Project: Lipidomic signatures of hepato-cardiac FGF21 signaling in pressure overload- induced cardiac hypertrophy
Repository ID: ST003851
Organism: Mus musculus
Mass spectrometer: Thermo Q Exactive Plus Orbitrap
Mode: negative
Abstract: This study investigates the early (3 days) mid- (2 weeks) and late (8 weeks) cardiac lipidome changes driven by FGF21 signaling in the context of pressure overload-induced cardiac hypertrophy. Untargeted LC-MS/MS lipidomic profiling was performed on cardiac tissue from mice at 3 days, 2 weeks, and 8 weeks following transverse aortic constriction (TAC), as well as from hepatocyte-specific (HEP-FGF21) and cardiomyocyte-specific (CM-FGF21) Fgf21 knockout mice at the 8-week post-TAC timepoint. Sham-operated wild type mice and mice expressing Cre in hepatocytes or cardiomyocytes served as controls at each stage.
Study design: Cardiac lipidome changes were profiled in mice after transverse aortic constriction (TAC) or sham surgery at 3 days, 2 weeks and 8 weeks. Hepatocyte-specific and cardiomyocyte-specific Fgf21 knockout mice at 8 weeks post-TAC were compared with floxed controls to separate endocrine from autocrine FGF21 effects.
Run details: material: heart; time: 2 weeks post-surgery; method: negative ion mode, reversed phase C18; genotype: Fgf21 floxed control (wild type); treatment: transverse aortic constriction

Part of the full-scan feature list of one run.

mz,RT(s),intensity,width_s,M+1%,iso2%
373.011,825,1.6e5,19,-,-
358.996,825,9.9e4,35,-,-
764.583,825,9.3e4,3,-,-
255.026,825,9.1e4,56,-,-
947.652,825,8.4e4,4,-,-
565.049,825,8.3e4,21,-,-
547.022,825,8.0e4,29,-,-
483.046,825,7.6e4,58,-,-
427.022,825,6.8e4,59,-,-
659.036,825,6.6e4,12,-,-
776.573,826,2.7e5,3,43,-
618.576,826,1.7e5,3,-,-
341.004,826,1.6e5,159,-,-
875.638,826,1.1e5,5,-,-
874.635,826,1.0e5,4,-,-
529.031,826,9.9e4,57,-,-
615.046,826,8.1e4,54,-,-
389.006,826,7.3e4,72,-,-
216.992,826,6.9e4,20,-,-
451.003,826,6.7e4,14,-,-
301.012,826,6.5e4,88,-,-
1004.727,827,2.8e5,3,-,-
212.910,827,2.0e5,17,-,-
726.582,827,1.9e5,10,-,-
948.673,827,1.6e5,4,66,-
369.036,827,8.2e4,84,-,-
159.893,827,7.4e4,67,-,-
289.012,827,6.6e4,56,-,-
907.695,827,2.4e5,6,68,20
337.030,827,1.1e5,69,-,-
287.013,827,6.9e4,28,-,-
811.626,829,1.0e5,3,-,-
855.677,829,8.4e4,6,-,-
598.517,829,7.7e4,7,-,-
509.024,829,7.2e4,70,-,-
877.703,829,4.1e5,5,51,14
785.645,829,4.0e5,6,61,-
913.664,829,3.7e5,6,47,14
785.658,829,3.7e5,6,60,37
993.608,829,3.7e5,6,-,-
862.666,829,3.2e5,6,52,19
1049.743,829,8.1e4,3,-,-
215.013,829,6.8e4,41,-,-
782.609,830,1.1e5,6,-,-
455.014,830,1.1e5,50,-,-
899.628,830,8.8e4,4,-,-
677.546,830,8.0e4,5,-,-
917.607,830,7.8e4,5,-,-
421.012,830,6.8e4,70,-,-
848.639,831,1.9e5,8,60,-
1074.755,831,8.6e4,4,64,-
634.562,831,6.9e4,52,-,-
413.006,831,6.8e4,14,-,-
156.894,831,6.5e4,82,-,-
874.656,832,3.6e5,10,62,19
1024.739,832,1.4e5,6,61,-
800.610,832,1.3e5,4,-,-
273.017,832,1.3e5,61,-,-
235.000,832,8.1e4,86,-,-
245.004,832,7.3e4,20,-,-
754.566,833,3.3e5,3,49,-
751.567,833,2.9e5,7,53,-
723.536,833,2.2e5,18,50,-
669.580,833,2.2e5,3,-,-
201.940,833,2.0e5,104,-,-
695.505,833,1.8e5,24,51,-
657.580,833,1.5e5,3,-,-
257.005,833,7.7e4,230,-,-
768.592,833,7.6e4,9,-,-
206.942,834,1.1e5,115,-,-
859.628,834,1.0e5,13,-,-
320.998,834,6.6e4,40,-,-
1050.755,834,7.3e4,14,-,-
639.597,834,6.7e4,6,-,-
433.049,834,6.6e4,71,-,-
1180.796,835,3.7e5,3,53,20
1056.742,835,1.0e5,9,85,-
212.910,836,3.4e5,14,-,-
830.675,836,1.8e5,4,-,-
727.622,836,1.3e5,4,-,-
757.624,836,1.1e5,4,-,-
778.618,836,7.3e4,4,-,-
537.018,836,6.9e4,88,-,-
896.641,836,6.8e4,7,-,-
858.625,837,2.0e5,14,-,-
695.596,837,1.9e5,3,-,-
701.606,837,1.8e5,7,33,-
243.899,837,1.5e5,9,-,-
692.621,837,1.5e5,3,-,-
199.850,837,1.2e5,9,-,-
215.845,837,1.1e5,12,-,-
800.599,837,1.0e5,5,-,-
924.672,837,7.6e4,7,-,-
219.832,837,6.9e4,10,-,-
642.561,838,3.1e5,4,-,-
720.577,838,2.1e5,4,-,-
850.635,838,9.9e4,4,-,-
200.119,838,8.6e4,92,-,-
760.588,838,7.0e4,4,-,-
307.905,838,6.6e4,11,-,-
820.646,839,3.9e5,9,49,13
808.625,839,3.0e5,5,50,-
186.998,839,1.2e5,191,-,-
848.619,839,1.1e5,4,-,-
202.856,839,1.0e5,9,-,-
347.014,839,6.5e4,20,-,-
799.596,840,3.3e5,7,-,-
846.661,840,2.6e5,11,53,-
198.864,840,2.0e5,9,-,-
259.901,840,1.4e5,9,-,-
243.953,840,1.4e5,10,-,-
340.941,840,6.7e4,8,-,-
824.620,841,2.4e5,5,-,-
1055.734,841,1.5e5,6,-,-
893.669,842,3.7e5,4,70,-
832.625,842,2.4e5,5,57,-
900.672,843,3.2e5,6,54,-
848.696,844,3.7e5,5,29,-
962.688,844,3.5e5,5,61,-
670.573,844,1.9e5,3,-,-
790.589,844,1.6e5,3,-,-
862.634,844,1.0e5,3,-,-
162.998,844,9.5e4,67,-,-
691.568,844,1.1e5,7,55,-
632.592,844,8.9e4,6,-,-
429.037,844,7.4e4,70,-,-
245.004,844,6.8e4,22,-,-
238.995,844,6.8e4,83,-,-
732.593,845,1.5e5,5,-,-
212.997,845,9.6e4,9,-,-
198.941,846,1.6e5,93,-,-
223.019,847,8.1e4,33,-,-
160.892,847,8.0e4,86,-,-
913.643,847,7.6e4,4,-,-
501.037,848,1.1e5,30,-,-
931.622,848,8.4e4,10,-,-
677.546,848,8.2e4,4,-,-
852.664,848,8.0e4,4,-,-
799.672,849,3.6e5,5,61,20
876.682,849,3.5e5,9,56,18
808.624,849,2.2e5,6,69,-
728.643,849,1.6e5,3,-,-
295.002,849,7.7e4,87,-,-
381.020,849,6.6e4,11,-,-
439.003,849,6.5e4,8,-,-
812.620,849,2.9e5,4,43,-
1000.739,849,2.2e5,5,74,-
565.012,849,7.6e4,42,-,-
597.019,849,6.5e4,32,-,-
481.030,849,6.4e4,18,-,-
714.609,850,1.3e5,3,-,-
851.661,850,1.2e5,9,-,-
611.565,850,7.0e4,49,-,-
782.608,851,2.8e5,6,61,-
202.939,851,2.0e5,90,-,-
730.604,851,7.1e4,3,-,-
220.887,851,3.1e5,8,-,-
222.884,851,2.2e5,8,-,-
1026.755,851,1.9e5,6,62,-
654.605,851,1.7e5,5,57,-
781.615,851,6.5e4,8,-,-
206.972,852,9.3e4,62,-,-
194.988,853,9.7e4,63,-,-
804.604,854,2.4e5,4,-,-
771.639,854,2.2e5,4,47,-
938.687,854,2.2e5,6,65,-
218.988,854,1.5e5,86,-,-
1033.749,854,1.2e5,3,72,-
204.989,854,9.1e4,165,-,-
409.031,854,6.5e4,7,-,-
746.541,855,2.0e5,4,55,-
646.617,855,1.7e5,4,-,-
200.997,855,1.3e5,241,-,-
774.603,855,1.3e5,5,-,-
437.023,855,1.1e5,78,-,-
1102.785,855,9.1e4,4,-,-
333.019,855,8.0e4,67,-,-
212.997,855,7.9e4,12,-,-
291.008,856,2.1e5,26,-,-
812.608,856,2.0e5,6,61,-
1076.770,856,1.8e5,5,93,-
784.624,856,1.8e5,6,-,-
646.606,856,1.2e5,4,-,-
154.991,856,9.5e4,128,-,-
465.018,856,9.5e4,38,-,-
206.988,856,9.4e4,80,-,-
511.040,856,8.9e4,48,-,-
244.985,856,7.4e4,73,-,-
236.995,856,7.3e4,67,-,-
445.012,856,7.0e4,46,-,-
581.044,856,6.8e4,30,-,-
395.015,856,6.7e4,63,-,-
715.622,856,6.6e4,4,-,-
156.980,857,3.7e5,15,-,-
620.601,857,3.6e5,3,-,-
778.588,857,2.7e5,4,62,-
180.988,857,1.1e5,100,-,-
403.022,857,9.9e4,11,-,-
451.039,857,9.4e4,38,-,-
369.000,857,8.9e4,48,-,-
208.984,857,7.9e4,32,-,-
284.997,857,7.5e4,34,-,-
569.024,857,7.4e4,72,-,-
459.028,857,7.2e4,28,-,-
385.011,857,7.2e4,87,-,-
710.632,857,7.2e4,4,-,-
435.008,857,7.2e4,145,-,-
224.995,857,7.0e4,42,-,-
846.660,858,3.9e5,4,52,-
1052.770,858,2.3e5,8,66,-
650.610,858,1.8e5,3,-,-
226.994,858,1.4e5,89,-,-
308.998,858,1.3e5,52,-,-
417.017,858,8.1e4,93,-,-
451.003,858,7.0e4,38,-,-
182.986,858,6.5e4,69,-,-
924.677,858,1.5e5,3,-,-
654.605,858,1.2e5,3,-,-
391.002,858,8.6e4,194,-,-
336.994,858,6.9e4,80,-,-
718.636,859,2.3e5,3,49,-
230.988,859,7.7e4,45,-,-
619.022,859,6.8e4,78,-,-
203.940,860,1.1e5,81,-,-
999.565,860,7.6e4,3,-,-
320.998,860,7.3e4,17,-,-
1057.750,860,3.4e5,5,72,26
876.651,860,3.3e5,4,53,-
760.609,861,4.1e5,3,44,-
684.588,861,2.2e5,3,40,-
714.609,861,2.0e5,3,34,-
646.608,861,1.2e5,3,-,-
265.011,861,9.2e4,87,-,-
858.680,861,8.1e4,20,-,-
1084.773,861,7.7e4,5,-,-
804.604,862,2.2e5,3,49,-
746.541,862,1.4e5,3,-,-
646.618,862,1.1e5,3,-,-
331.003,862,6.7e4,14,-,-
984.745,864,1.5e5,4,60,-
857.677,864,1.4e5,25,-,-
724.539,864,7.0e4,8,-,-
245.004,866,7.8e4,8,-,-
987.686,866,8.6e4,7,58,-
858.642,866,7.9e4,4,-,-
888.651,866,7.0e4,3,-,-
808.616,867,3.0e5,4,55,-
876.671,867,1.5e5,8,60,-
902.688,868,1.6e5,10,78,-
685.611,868,9.7e4,4,-,-
332.999,868,7.7e4,105,-,-
782.599,869,2.8e5,4,55,-
858.705,869,1.2e5,4,-,-
207.138,869,9.3e4,110,-,-
940.703,869,6.8e4,5,-,-
200.939,870,1.0e5,45,-,-
212.997,870,7.8e4,9,-,-
820.615,871,2.2e5,11,51,-
827.626,872,2.9e5,4,-,-
729.637,872,1.1e5,7,69,-
723.627,872,8.8e4,9,-,-
748.608,873,3.1e5,5,-,-
852.650,873,3.1e5,7,63,-
983.734,873,9.7e4,6,-,-
784.624,874,3.3e5,7,56,-
870.705,874,3.3e5,4,70,-
637.590,874,3.1e5,7,42,-
758.608,874,1.3e5,7,73,-
218.875,874,8.5e4,8,-,-
199.864,874,8.2e4,9,-,-
215.092,874,8.0e4,8,-,-
810.639,874,7.4e4,5,-,-
326.188,874,7.4e4,9,-,-
671.467,874,7.1e4,45,-,-
595.023,874,6.8e4,33,-,-
691.568,874,6.8e4,6,-,-
201.112,874,6.7e4,12,-,-
874.692,874,6.5e4,8,-,-
192.855,876,4.1e5,8,-,-
1035.765,876,3.8e5,6,65,21
1054.786,876,3.8e5,6,71,27
161.912,876,3.7e5,7,-,-
172.829,876,2.7e5,7,-,-
168.835,876,2.6e5,6,-,-
153.867,876,2.5e5,6,-,-
341.858,876,2.5e5,7,-,-
192.928,876,2.5e5,22,-,-
216.880,876,2.4e5,10,-,-
217.900,876,2.3e5,6,-,-
256.906,876,2.3e5,7,-,-
342.856,876,2.1e5,7,-,-
340.941,876,2.1e5,11,-,-
167.833,876,1.8e5,6,-,-
293.176,876,1.7e5,9,-,-
155.864,876,1.6e5,6,-,-
581.527,876,1.3e5,8,-,-
340.860,876,1.3e5,7,-,-
343.854,876,1.3e5,7,-,-
260.899,876,1.2e5,7,-,-
177.948,876,1.2e5,6,-,-
307.905,876,1.2e5,6,-,-
194.923,876,1.1e5,7,-,-
194.853,876,1.0e5,7,-,-
183.855,876,9.8e4,8,-,-
928.704,876,9.8e4,6,59,-
213.910,876,9.7e4,7,-,-
280.914,876,9.6e4,6,-,-
157.900,876,9.6e4,7,-,-
172.831,876,9.4e4,6,-,-
156.897,876,8.9e4,8,-,-
723.499,876,8.9e4,41,-,-
287.904,876,8.9e4,17,-,-
187.097,876,8.8e4,33,-,-
189.861,876,7.8e4,7,-,-
848.676,876,7.5e4,10,-,-
210.916,876,7.5e4,8,-,-
229.861,876,7.4e4,11,-,-
879.596,876,7.1e4,13,-,-
244.917,876,6.7e4,19,-,-
277.875,878,3.4e5,10,24,31
301.956,878,2.5e5,9,-,-
171.884,878,2.4e5,10,-,-
219.875,878,1.9e5,19,-,-
197.851,878,1.7e5,7,-,-
221.829,878,1.6e5,11,-,-
195.854,878,1.3e5,9,-,-
224.881,878,1.2e5,5,-,-
283.782,878,1.2e5,19,-,-
200.851,878,1.1e5,19,-,-
209.822,878,1.1e5,9,-,-
216.846,878,8.5e4,12,-,-
481.333,878,7.2e4,8,-,-
173.881,878,7.1e4,18,-,-
226.909,879,7.0e4,26,-,-
198.904,879,1.1e5,22,-,-
401.881,880,3.8e5,19,30,-
245.895,880,3.7e5,21,-,-
786.640,880,1.2e5,8,47,-
341.885,880,7.5e4,22,-,-
212.997,880,7.2e4,15,-,-
878.667,881,1.5e5,4,60,-
314.866,881,9.0e4,14,-,-
840.651,882,7.1e4,4,-,-
763.605,883,1.3e5,4,66,-
890.688,884,4.0e5,9,53,14
1004.771,884,1.2e5,4,88,-
887.724,884,2.7e5,7,50,-
779.600,885,2.2e5,6,66,19
796.614,886,1.7e5,3,46,-
204.940,886,2.6e5,128,-,-
652.626,887,1.3e5,3,-,-
212.997,887,6.7e4,3,-,-
720.653,888,2.1e5,4,57,-
1467.935,888,9.3e4,6,103,-
834.630,888,8.0e4,3,-,-
726.663,888,8.1e4,4,-,-
928.575,889,8.7e4,4,-,-
977.580,889,8.6e4,4,-,-
766.566,889,7.9e4,3,-,-
413.006,889,7.0e4,42,-,-
762.624,890,3.5e5,4,46,-
806.619,890,2.3e5,4,60,-
1012.774,890,2.1e5,7,70,30
648.633,890,2.0e5,4,-,-
648.623,890,1.8e5,4,-,-
192.989,890,1.1e5,92,-,-
212.997,890,9.3e4,3,-,-
349.014,890,6.5e4,16,-,-
1028.770,891,1.1e5,4,93,-
1038.791,891,9.7e4,5,71,-
268.986,891,8.0e4,88,-,-
399.011,891,6.8e4,11,-,-
748.587,891,1.3e5,4,50,35
985.749,891,1.3e5,5,62,-
678.641,891,8.9e4,3,-,-
1367.903,891,7.7e4,5,83,-
307.003,891,6.8e4,12,-,-
792.631,892,8.4e4,3,-,-
682.637,892,1.9e5,4,40,-
473.283,892,1.5e5,9,-,-
581.527,894,1.2e5,9,-,-
720.653,894,2.8e5,3,51,-
609.559,895,1.2e5,9,49,-
817.652,895,9.1e4,3,50,-
212.998,897,6.7e4,5,-,-
1011.766,897,1.5e5,11,-,-
1037.782,898,1.1e5,7,-,-
234.820,898,1.0e5,10,-,-
222.884,899,4.0e5,5,-,-
1156.728,899,1.4e5,3,79,-
194.905,899,8.6e4,2,-,-
243.953,899,8.5e4,3,-,-
224.881,899,7.8e4,5,-,-
1056.803,899,4.0e5,4,66,24
325.185,899,3.9e5,14,-,-
311.169,899,3.2e5,15,16,-
339.201,899,2.4e5,12,18,-
1393.919,899,1.3e5,6,72,35
297.153,899,1.2e5,15,-,-
1443.935,900,2.4e5,5,89,-
